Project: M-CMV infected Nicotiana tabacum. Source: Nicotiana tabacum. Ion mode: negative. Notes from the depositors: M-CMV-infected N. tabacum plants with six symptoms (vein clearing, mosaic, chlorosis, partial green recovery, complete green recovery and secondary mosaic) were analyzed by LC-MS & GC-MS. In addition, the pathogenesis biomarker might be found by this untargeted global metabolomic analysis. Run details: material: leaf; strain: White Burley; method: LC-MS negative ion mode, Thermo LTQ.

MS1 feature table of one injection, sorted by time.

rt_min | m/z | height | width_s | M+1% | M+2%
0.07 | 111.2 | 7.2e2 | 3 | - | -
0.29 | 111.1 | 7.9e2 | 7 | - | -
0.43 | 581.9 | 6.4e2 | 6 | - | -
0.56 | 409.0 | 1.1e3 | 2 | - | -
0.59 | 294.6 | 1.4e3 | 2 | - | -
0.60 | 177.0 | 1.1e3 | 2 | - | -
0.62 | 497.0 | 4.9e3 | 2 | - | -
0.62 | 302.0 | 4.8e3 | 2 | - | -
0.62 | 425.9 | 4.8e3 | 2 | - | -
0.62 | 95.2 | 4.7e3 | 3 | - | -
0.62 | 542.9 | 4.6e3 | 2 | - | -
0.62 | 498.9 | 4.6e3 | 3 | - | -
0.62 | 442.9 | 4.5e3 | 4 | - | -
0.62 | 480.0 | 4.4e3 | 2 | - | -
0.62 | 383.0 | 4.4e3 | 2 | - | -
0.62 | 477.0 | 4.3e3 | 3 | - | -
0.62 | 537.8 | 4.3e3 | 2 | - | -
0.62 | 530.0 | 4.2e3 | 2 | - | -
0.62 | 356.0 | 4.2e3 | 4 | - | -
0.62 | 443.9 | 4.2e3 | 3 | - | -
0.62 | 308.2 | 4.1e3 | 2 | - | -
0.62 | 670.8 | 4.1e3 | 3 | - | -
0.62 | 393.0 | 4.0e3 | 4 | - | -
0.62 | 427.1 | 4.0e3 | 3 | - | -
0.62 | 509.9 | 4.0e3 | 3 | - | -
0.62 | 500.8 | 4.0e3 | 4 | - | -
0.62 | 575.1 | 3.9e3 | 3 | - | -
0.62 | 428.0 | 3.9e3 | 3 | - | -
0.62 | 701.8 | 3.9e3 | 2 | - | -
0.62 | 385.9 | 3.9e3 | 3 | - | -
0.62 | 399.0 | 3.8e3 | 5 | - | -
0.62 | 447.0 | 3.8e3 | 6 | - | -
0.62 | 599.8 | 3.7e3 | 3 | - | -
0.62 | 788.6 | 3.7e3 | 5 | - | -
0.62 | 421.8 | 3.6e3 | 3 | - | -
0.62 | 675.0 | 3.6e3 | 2 | - | -
0.62 | 206.1 | 3.6e3 | 2 | - | -
0.62 | 635.0 | 3.5e3 | 6 | - | -
0.62 | 316.9 | 3.5e3 | 2 | - | -
0.62 | 536.9 | 3.3e3 | 2 | - | -
0.62 | 665.8 | 3.1e3 | 3 | - | -
0.62 | 673.7 | 2.9e3 | 2 | - | -
0.62 | 586.7 | 2.9e3 | 4 | - | -
0.62 | 738.7 | 2.8e3 | 5 | - | -
0.62 | 644.7 | 2.7e3 | 4 | - | -
0.62 | 613.7 | 2.7e3 | 3 | - | -
0.62 | 723.9 | 2.6e3 | 5 | - | -
0.62 | 151.0 | 2.6e3 | 1 | - | -
0.62 | 412.7 | 2.6e3 | 3 | - | -
0.62 | 571.8 | 2.6e3 | 2 | - | -
0.62 | 622.9 | 2.5e3 | 5 | - | -
0.62 | 711.6 | 2.5e3 | 3 | - | -
0.62 | 697.6 | 2.5e3 | 3 | - | -
0.62 | 204.1 | 2.4e3 | 8 | - | -
0.62 | 725.9 | 2.4e3 | 6 | - | -
0.62 | 205.0 | 2.4e3 | 3 | - | -
0.62 | 755.4 | 2.3e3 | 4 | - | -
0.62 | 618.8 | 2.2e3 | 5 | - | -
0.62 | 710.8 | 2.2e3 | 6 | - | -
0.62 | 693.9 | 2.2e3 | 5 | - | -
0.62 | 778.7 | 2.2e3 | 4 | - | -
0.62 | 313.9 | 2.1e3 | 3 | - | -
0.63 | 478.9 | 4.9e3 | 3 | - | -
0.63 | 379.0 | 4.6e3 | 3 | - | -
0.63 | 530.9 | 4.5e3 | 4 | - | -
0.63 | 412.0 | 4.5e3 | 5 | - | -
0.63 | 334.9 | 4.4e3 | 3 | - | -
0.63 | 507.8 | 4.3e3 | 3 | - | -
0.63 | 330.9 | 4.1e3 | 3 | - | -
0.63 | 407.0 | 4.0e3 | 3 | - | -
0.63 | 527.8 | 4.0e3 | 3 | - | -
0.63 | 228.0 | 4.0e3 | 2 | - | -
0.63 | 322.0 | 4.0e3 | 6 | - | -
0.63 | 398.1 | 3.9e3 | 2 | - | -
0.63 | 234.1 | 3.8e3 | 6 | - | -
0.63 | 448.0 | 3.8e3 | 5 | - | -
0.63 | 534.0 | 3.7e3 | 3 | - | -
0.63 | 203.0 | 3.7e3 | 12 | - | -
0.63 | 634.0 | 3.7e3 | 5 | - | -
0.63 | 505.8 | 3.7e3 | 3 | - | -
0.63 | 297.0 | 3.7e3 | 2 | - | -
0.63 | 450.8 | 3.7e3 | 4 | - | -
0.63 | 272.9 | 3.5e3 | 2 | - | -
0.63 | 523.8 | 3.5e3 | 2 | - | -
0.63 | 485.9 | 3.5e3 | 4 | - | -
0.63 | 391.0 | 3.5e3 | 3 | - | -
0.63 | 406.0 | 3.4e3 | 7 | - | -
0.63 | 548.8 | 3.4e3 | 4 | - | -
0.63 | 376.0 | 3.3e3 | 3 | - | -
0.63 | 516.9 | 3.3e3 | 5 | - | -
0.63 | 241.0 | 3.3e3 | 3 | - | -
0.63 | 154.9 | 3.3e3 | 2 | - | -
0.63 | 410.8 | 3.2e3 | 2 | - | -
0.63 | 477.9 | 3.1e3 | 2 | - | -
0.63 | 641.6 | 3.1e3 | 3 | - | -
0.63 | 588.7 | 3.1e3 | 7 | - | -
0.63 | 554.8 | 3.1e3 | 2 | - | -
0.63 | 127.0 | 3.0e3 | 4 | - | -
0.63 | 528.8 | 3.0e3 | 4 | - | -
0.63 | 830.5 | 2.9e3 | 3 | - | -
0.63 | 559.7 | 2.9e3 | 6 | - | -
0.63 | 740.9 | 2.8e3 | 2 | - | -
0.63 | 565.0 | 2.8e3 | 5 | - | -
0.63 | 606.9 | 2.8e3 | 8 | - | -
0.63 | 681.8 | 2.7e3 | 4 | - | -
0.63 | 569.7 | 2.6e3 | 4 | - | -
0.63 | 631.0 | 2.5e3 | 6 | - | -
0.63 | 638.9 | 2.4e3 | 6 | - | -
0.63 | 849.6 | 2.2e3 | 4 | - | -
0.63 | 732.9 | 2.2e3 | 4 | - | -
0.63 | 532.9 | 2.1e3 | 4 | - | -
0.63 | 746.5 | 1.6e3 | 3 | - | -
0.64 | 310.8 | 4.6e3 | 1 | - | -
0.64 | 312.9 | 3.6e3 | 2 | - | -
0.64 | 310.1 | 3.4e3 | 3 | - | -
0.64 | 540.7 | 3.4e3 | 2 | - | -
0.64 | 474.8 | 3.3e3 | 4 | - | -
0.64 | 555.8 | 3.1e3 | 2 | - | -
0.64 | 413.8 | 3.0e3 | 2 | - | -
0.64 | 672.8 | 2.7e3 | 7 | - | -
0.64 | 495.8 | 2.6e3 | 3 | - | -
0.64 | 684.8 | 2.3e3 | 3 | - | -
0.64 | 570.8 | 2.1e3 | 3 | - | -
0.64 | 608.7 | 2.0e3 | 4 | - | -
0.64 | 654.9 | 1.9e3 | 7 | - | -
0.64 | 350.0 | 1.7e3 | 6 | - | -
0.64 | 872.2 | 1.5e3 | 4 | - | -
0.64 | 339.9 | 4.3e3 | 3 | - | -
0.64 | 335.8 | 3.6e3 | 1 | - | -
0.64 | 640.8 | 3.0e3 | 3 | 59 | -
0.64 | 741.7 | 2.8e3 | 3 | - | -
0.64 | 724.8 | 2.7e3 | 4 | - | -
0.64 | 320.0 | 2.6e3 | 3 | - | -
0.64 | 543.7 | 2.5e3 | 2 | - | -
0.64 | 801.3 | 2.5e3 | 7 | - | -
0.64 | 764.7 | 2.4e3 | 3 | - | -
0.64 | 576.8 | 2.4e3 | 3 | - | -
0.64 | 804.6 | 2.4e3 | 7 | - | -
0.64 | 813.7 | 2.3e3 | 5 | - | -
0.64 | 604.8 | 2.3e3 | 3 | - | -
0.64 | 799.8 | 2.1e3 | 5 | - | -
0.64 | 926.7 | 2.0e3 | 3 | - | -
0.64 | 703.0 | 2.0e3 | 9 | - | -
0.64 | 577.8 | 1.8e3 | 2 | - | -
0.65 | 768.6 | 4.9e3 | 3 | 73 | -
0.65 | 666.6 | 4.5e3 | 4 | - | -
0.65 | 538.7 | 4.2e3 | 2 | - | -
0.65 | 567.8 | 3.9e3 | 3 | - | -
0.65 | 767.7 | 3.7e3 | 4 | - | -
0.65 | 539.7 | 3.6e3 | 3 | - | -
0.65 | 844.6 | 3.4e3 | 3 | - | -
0.65 | 549.8 | 3.4e3 | 4 | - | -
0.65 | 639.9 | 2.8e3 | 4 | - | -
0.65 | 782.7 | 2.7e3 | 5 | - | -
0.65 | 650.9 | 2.7e3 | 5 | - | -
0.65 | 449.9 | 2.6e3 | 4 | - | -
0.65 | 420.0 | 2.6e3 | 3 | - | -
0.65 | 668.7 | 2.6e3 | 3 | - | -
0.65 | 736.8 | 2.5e3 | 4 | - | -
0.65 | 721.9 | 2.5e3 | 5 | - | -
0.65 | 972.5 | 2.3e3 | 3 | - | -
0.65 | 837.6 | 2.2e3 | 5 | - | -
0.65 | 868.8 | 1.8e3 | 4 | - | -
0.66 | 770.6 | 3.5e3 | 3 | - | -
0.66 | 401.8 | 3.4e3 | 3 | - | -
0.66 | 80.4 | 3.2e3 | 6 | - | -
0.66 | 685.7 | 2.8e3 | 6 | - | -
0.66 | 817.8 | 2.6e3 | 4 | - | -
0.66 | 176.0 | 2.4e3 | 2 | - | -
0.66 | 791.6 | 2.4e3 | 4 | - | -
0.66 | 823.6 | 2.3e3 | 6 | - | -
0.66 | 814.7 | 2.3e3 | 2 | - | -
0.66 | 648.8 | 2.1e3 | 7 | - | -
0.66 | 809.6 | 1.9e3 | 2 | - | -
0.66 | 886.8 | 1.9e3 | 4 | - | -
0.66 | 911.8 | 1.6e3 | 3 | - | -
0.66 | 637.9 | 1.6e3 | 7 | - | -
0.66 | 897.7 | 1.3e3 | 4 | - | -
0.67 | 449.0 | 4.5e3 | 5 | - | -
0.67 | 850.9 | 3.4e3 | 4 | 64 | -
0.67 | 729.0 | 3.1e3 | 5 | - | -
0.67 | 819.8 | 3.0e3 | 4 | - | -
0.67 | 756.0 | 2.7e3 | 4 | - | -
0.67 | 797.8 | 2.5e3 | 5 | - | -
0.67 | 969.5 | 2.2e3 | 4 | - | -
0.67 | 827.5 | 2.2e3 | 5 | - | -
0.67 | 833.8 | 2.2e3 | 4 | - | -
0.67 | 883.9 | 2.1e3 | 3 | - | -
0.67 | 899.9 | 2.1e3 | 2 | - | -
0.67 | 748.2 | 2.0e3 | 3 | - | -
0.67 | 656.2 | 1.7e3 | 4 | - | -
0.67 | 864.7 | 1.6e3 | 2 | - | -
0.67 | 230.1 | 4.8e3 | 3 | - | -
0.67 | 369.9 | 4.3e3 | 5 | - | -
0.67 | 727.9 | 3.6e3 | 4 | - | -
0.67 | 380.2 | 3.5e3 | 2 | - | -
0.67 | 629.1 | 3.5e3 | 2 | - | -
0.67 | 619.9 | 3.0e3 | 6 | 44 | -
0.67 | 413.1 | 2.9e3 | 4 | - | -
0.67 | 756.7 | 2.6e3 | 3 | - | -
